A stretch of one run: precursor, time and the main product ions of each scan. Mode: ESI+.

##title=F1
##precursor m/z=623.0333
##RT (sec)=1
# m/z (Th)	Relative
125.991	27
331.954	23
393.971	34
413.975	21
415.977	21
477.985	32
540.005	100
558.014	38
559.021	22
623.031	78
$$$$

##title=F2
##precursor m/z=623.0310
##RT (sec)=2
# m/z (Th)	Relative
292.918	48
351.954	28
352.933	21
413.994	28
455.993	26
476.988	22
477.991	45
540.005	100
558.013	68
623.026	58
$$$$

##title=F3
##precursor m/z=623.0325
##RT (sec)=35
# m/z (Th)	Relative
333.947	23
415.972	21
455.987	36
457.978	28
475.998	45
477.991	22
540.008	86
541.013	22
558.011	26
623.030	100
$$$$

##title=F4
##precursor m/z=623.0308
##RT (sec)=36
# m/z (Th)	Relative
208.963	22
289.943	20
393.970	29
413.987	39
415.968	36
475.998	19
477.990	44
540.005	85
558.019	21
623.033	100
$$$$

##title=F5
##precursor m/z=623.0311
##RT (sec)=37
# m/z (Th)	Relative
204.973	22
262.900	24
291.934	23
352.944	24
457.985	27
475.993	27
477.994	53
478.967	26
540.007	73
623.033	100
$$$$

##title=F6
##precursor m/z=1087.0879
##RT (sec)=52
# m/z (Th)	Relative
120.082	8
161.106	5
165.099	8
166.086	19
188.066	9
204.044	10
922.008	100
922.176	5
923.010	22
924.017	9
$$$$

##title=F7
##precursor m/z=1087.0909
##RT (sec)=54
# m/z (Th)	Relative
165.100	8
165.974	7
166.086	30
167.095	9
188.066	16
204.044	7
353.145	7
716.089	7
922.009	100
923.013	23
$$$$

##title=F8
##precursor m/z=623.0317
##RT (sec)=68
# m/z (Th)	Relative
287.949	20
393.969	29
395.977	22
415.983	22
457.982	26
477.989	33
540.006	71
541.007	32
558.018	27
623.028	100
$$$$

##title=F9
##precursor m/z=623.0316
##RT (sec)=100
# m/z (Th)	Relative
292.728	14
334.905	15
393.974	25
415.969	17
455.983	19
456.982	16
477.989	28
513.028	15
540.003	59
623.033	100
$$$$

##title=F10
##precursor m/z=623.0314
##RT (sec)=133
# m/z (Th)	Relative
331.947	30
393.968	34
415.979	40
455.993	64
457.996	30
475.988	28
477.986	64
540.006	86
558.011	35
623.033	100
$$$$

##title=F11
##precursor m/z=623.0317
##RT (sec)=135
# m/z (Th)	Relative
227.986	24
393.969	30
415.968	26
475.994	28
477.995	53
540.004	100
541.007	23
550.901	18
558.009	20
623.029	80
$$$$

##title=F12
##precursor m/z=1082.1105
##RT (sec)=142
# m/z (Th)	Relative
94.905	9
135.131	11
144.081	100
145.083	18
146.088	11
158.068	8
161.107	64
162.114	8
647.003	8
738.302	13
$$$$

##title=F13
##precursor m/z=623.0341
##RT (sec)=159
# m/z (Th)	Relative
107.084	26
110.072	27
246.988	26
269.935	39
288.104	25
384.181	28
415.975	28
540.005	88
558.023	34
623.033	100
$$$$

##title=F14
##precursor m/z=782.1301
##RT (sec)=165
# m/z (Th)	Relative
90.890	15
138.057	15
144.081	100
145.084	27
161.109	64
238.122	13
257.095	14
344.131	13
622.033	40
622.157	13
$$$$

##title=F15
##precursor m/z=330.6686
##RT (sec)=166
# m/z (Th)	Relative
127.086	20
128.076	19
131.002	19
144.078	100
148.057	19
154.087	21
157.104	22
254.127	19
255.046	19
286.110	19
$$$$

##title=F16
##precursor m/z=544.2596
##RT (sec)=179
# m/z (Th)	Relative
129.103	27
130.999	15
133.066	16
213.083	37
229.122	16
245.113	100
276.098	16
300.003	16
357.243	23
385.022	16
$$$$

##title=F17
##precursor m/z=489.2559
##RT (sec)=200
# m/z (Th)	Relative
81.003	20
86.099	17
129.103	42
130.084	18
201.123	100
202.122	26
203.072	17
217.136	19
244.168	28
261.140	17
$$$$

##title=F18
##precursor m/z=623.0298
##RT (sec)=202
# m/z (Th)	Relative
183.097	36
393.967	56
413.979	46
444.188	33
455.989	44
475.998	62
477.990	78
479.002	37
540.005	53
623.035	100
$$$$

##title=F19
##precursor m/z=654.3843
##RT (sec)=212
# m/z (Th)	Relative
59.039	13
103.994	15
171.082	14
185.840	18
221.168	13
427.257	100
428.257	35
573.338	16
652.330	17
654.387	18
$$$$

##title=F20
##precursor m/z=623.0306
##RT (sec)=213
# m/z (Th)	Relative
129.101	30
263.134	51
279.162	31
393.971	31
415.959	37
441.220	29
477.983	50
540.004	100
602.018	57
623.031	92
$$$$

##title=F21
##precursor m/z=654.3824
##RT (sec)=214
# m/z (Th)	Relative
109.845	11
110.073	18
127.049	18
145.059	12
217.086	14
317.242	14
339.128	12
427.254	100
428.250	24
448.914	13
$$$$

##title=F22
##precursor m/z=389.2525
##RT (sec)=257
# m/z (Th)	Relative
119.084	16
130.052	14
147.077	16
149.026	33
153.069	16
195.081	16
257.034	16
260.966	17
304.062	16
389.251	100
$$$$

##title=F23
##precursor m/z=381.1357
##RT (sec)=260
# m/z (Th)	Relative
105.030	11
112.086	10
144.088	10
190.892	11
217.148	10
252.128	11
253.139	11
266.010	11
337.193	12
381.135	100
$$$$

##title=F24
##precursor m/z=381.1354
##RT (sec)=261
# m/z (Th)	Relative
86.989	6
129.070	6
133.103	6
180.919	6
199.019	6
205.096	5
234.239	7
257.988	6
281.109	6
381.135	100
$$$$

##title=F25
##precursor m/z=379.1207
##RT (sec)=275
# m/z (Th)	Relative
84.080	10
110.148	8
130.100	10
143.071	8
176.896	7
232.132	9
245.117	8
250.096	8
347.006	14
379.119	100
$$$$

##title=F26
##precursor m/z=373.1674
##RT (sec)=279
# m/z (Th)	Relative
117.076	6
126.078	6
143.074	16
144.081	100
145.083	18
155.030	9
281.073	6
298.103	14
299.092	6
315.127	12
$$$$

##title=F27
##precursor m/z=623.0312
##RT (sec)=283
# m/z (Th)	Relative
168.994	27
269.938	23
278.937	24
289.949	26
311.949	26
393.977	35
413.985	32
540.005	82
558.015	52
623.035	100
$$$$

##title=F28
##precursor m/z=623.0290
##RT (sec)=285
# m/z (Th)	Relative
91.058	33
125.991	32
149.950	36
280.133	31
455.985	55
477.984	69
478.984	35
540.003	100
558.019	55
623.025	91
$$$$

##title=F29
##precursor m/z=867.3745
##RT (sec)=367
# m/z (Th)	Relative
80.944	5
127.084	6
176.070	6
213.087	6
231.167	5
437.197	18
438.189	8
453.168	100
454.174	29
455.174	17
$$$$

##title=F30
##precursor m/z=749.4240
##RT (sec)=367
# m/z (Th)	Relative
335.217	13
336.132	10
337.226	10
383.200	10
436.796	11
437.192	100
438.194	16
597.030	10
669.647	10
670.409	13
$$$$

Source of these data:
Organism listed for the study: Homo sapiens
MS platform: maXis
Preparation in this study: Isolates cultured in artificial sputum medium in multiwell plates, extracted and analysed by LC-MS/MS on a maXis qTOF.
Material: culture
Medium: artificial sputum medium
Data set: CF Strains ASM Media
Accession: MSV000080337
